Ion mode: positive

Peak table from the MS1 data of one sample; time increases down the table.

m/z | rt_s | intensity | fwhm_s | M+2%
282.903 | 427 | 2.4e3 | 12 | -
385.292 | 427 | 1.4e4 | 3 | -
255.945 | 427 | 4.3e3 | 7 | -
450.290 | 427 | 4.3e3 | 13 | -
239.966 | 427 | 3.7e3 | 3 | -
437.190 | 427 | 3.5e3 | 8 | -
408.366 | 427 | 2.7e3 | 3 | -
341.265 | 427 | 1.5e4 | 3 | -
363.312 | 427 | 8.0e3 | 3 | -
297.239 | 427 | 6.8e3 | 4 | -
217.101 | 427 | 6.4e3 | 3 | -
665.464 | 427 | 6.1e3 | 15 | -
280.263 | 427 | 2.4e3 | 4 | -
319.287 | 427 | 2.3e3 | 3 | -
724.530 | 428 | 4.5e3 | 3 | -
367.315 | 428 | 3.2e3 | 4 | -
383.204 | 428 | 2.7e3 | 3 | -
530.321 | 428 | 7.6e3 | 3 | -
166.106 | 428 | 3.0e3 | 1 | -
126.989 | 428 | 2.3e3 | 8 | -
273.646 | 428 | 4.3e3 | 3 | -
490.333 | 428 | 3.0e3 | 3 | -
124.958 | 428 | 2.7e3 | 13 | -
413.784 | 428 | 2.3e3 | 24 | -
403.282 | 428 | 1.2e4 | 3 | -
221.117 | 428 | 5.1e3 | 3 | -
487.240 | 428 | 2.7e3 | 3 | -
441.237 | 428 | 2.7e3 | 3 | -
344.260 | 429 | 4.7e3 | 4 | -
201.975 | 429 | 3.0e3 | 61 | -
311.250 | 429 | 2.6e3 | 3 | -
572.369 | 429 | 8.1e3 | 3 | -
294.674 | 429 | 6.7e3 | 3 | -
445.331 | 429 | 3.0e3 | 4 | -
573.367 | 429 | 2.4e3 | 3 | -
504.346 | 429 | 2.4e3 | 3 | -
294.669 | 429 | 6.6e3 | 3 | -
450.309 | 429 | 6.0e3 | 3 | -
400.270 | 430 | 3.7e3 | 7 | -
383.278 | 430 | 3.1e3 | 3 | -
217.104 | 430 | 6.3e3 | 5 | -
478.327 | 430 | 5.6e3 | 10 | -
507.274 | 430 | 2.7e3 | 2 | -
379.281 | 431 | 3.6e3 | 3 | -
166.103 | 431 | 3.4e3 | 3 | -
398.761 | 431 | 3.4e3 | 68 | -
273.914 | 431 | 2.8e3 | 12 | -
82.014 | 431 | 2.5e3 | 5 | -
516.383 | 431 | 2.5e3 | 11 | -
311.256 | 431 | 2.4e3 | 6 | -
706.523 | 431 | 4.8e3 | 4 | -
412.777 | 431 | 3.6e3 | 34 | -
372.269 | 431 | 3.1e3 | 7 | -
628.538 | 431 | 2.9e3 | 22 | -
337.104 | 431 | 4.3e3 | 63 | -
409.293 | 431 | 3.3e3 | 2 | -
218.148 | 431 | 2.5e3 | 3 | -
599.499 | 431 | 2.3e3 | 6 | -
391.778 | 432 | 3.3e3 | 2 | -
425.214 | 432 | 4.7e3 | 22 | -
91.008 | 432 | 2.9e3 | 38 | -
341.178 | 433 | 8.9e3 | 3 | -
666.473 | 433 | 3.0e3 | 17 | -
551.292 | 433 | 2.8e3 | 3 | -
384.307 | 433 | 2.3e3 | 5 | -
804.549 | 433 | 6.9e3 | 3 | -
300.288 | 433 | 4.8e3 | 3 | -
564.261 | 433 | 4.0e3 | 7 | -
632.431 | 433 | 2.9e3 | 4 | -
812.614 | 433 | 2.8e3 | 11 | -
280.095 | 433 | 2.8e3 | 9 | -
893.556 | 433 | 2.8e3 | 3 | -
479.248 | 433 | 2.6e3 | 3 | -
253.652 | 433 | 1.4e4 | 3 | -
766.572 | 433 | 1.3e4 | 3 | 45
735.418 | 433 | 1.0e4 | 3 | 13
484.251 | 433 | 9.0e3 | 3 | -
486.308 | 433 | 8.8e3 | 3 | -
312.326 | 433 | 8.2e3 | 3 | -
527.317 | 433 | 7.5e3 | 10 | -
867.540 | 433 | 7.3e3 | 3 | -
534.303 | 433 | 6.3e3 | 3 | -
811.599 | 433 | 6.0e3 | 6 | -
261.646 | 433 | 5.8e3 | 4 | -
506.292 | 433 | 5.8e3 | 4 | -
754.537 | 433 | 5.1e3 | 3 | -
567.269 | 433 | 5.1e3 | 4 | -
740.555 | 433 | 4.5e3 | 3 | -
778.535 | 433 | 4.4e3 | 3 | -
832.580 | 433 | 4.4e3 | 4 | -
798.540 | 433 | 4.0e3 | 3 | -
969.596 | 433 | 4.0e3 | 2 | -
741.535 | 433 | 4.0e3 | 3 | -
271.616 | 433 | 3.7e3 | 4 | -
736.414 | 433 | 3.6e3 | 3 | -
488.538 | 433 | 3.2e3 | 2 | -
477.316 | 433 | 3.0e3 | 3 | -
383.279 | 433 | 2.9e3 | 2 | -
751.404 | 433 | 2.9e3 | 4 | -
865.529 | 433 | 2.7e3 | 3 | -
